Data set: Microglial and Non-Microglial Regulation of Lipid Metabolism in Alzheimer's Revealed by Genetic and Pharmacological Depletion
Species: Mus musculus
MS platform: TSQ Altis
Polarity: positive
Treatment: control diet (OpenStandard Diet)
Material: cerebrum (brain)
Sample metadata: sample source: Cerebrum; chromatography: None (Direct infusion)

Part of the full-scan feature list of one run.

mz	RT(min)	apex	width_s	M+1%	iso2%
966.1	6.56	1.7e5	21	-	-
995.4	6.57	1.6e5	15	-	-
702.8	6.57	1.5e5	4	-	-
857.1	6.59	1.5e5	10	-	-
963.3	6.60	1.7e5	14	-	-
611.8	6.60	1.6e5	6	-	-
628.8	6.60	1.2e5	6	-	-
960.2	6.61	1.7e5	12	-	-
640.7	6.63	1.7e5	6	-	-
650.2	6.63	1.7e5	6	-	-
994.9	6.65	1.5e5	7	-	-
620.1	6.65	1.2e5	10	-	-
644.3	6.67	1.7e5	6	-	-
876.0	6.69	1.7e5	5	-	-
610.2	6.71	1.3e5	6	-	-
666.1	6.72	1.6e5	9	-	-
656.0	6.76	1.2e5	10	-	-
990.4	6.79	1.7e5	10	-	-
636.0	6.79	1.5e5	4	-	-
891.3	6.79	1.4e5	4	-	-
686.0	6.79	1.4e5	10	-	-
923.1	6.83	1.6e5	12	-	-
664.7	6.84	1.7e5	3	-	-
729.0	6.84	1.5e5	4	-	-
607.6	6.87	1.8e5	7	-	-
857.2	6.87	1.7e5	8	-	-
635.1	6.87	1.5e5	8	-	-
865.1	6.87	1.1e5	6	-	-
684.3	6.89	1.7e5	6	-	-
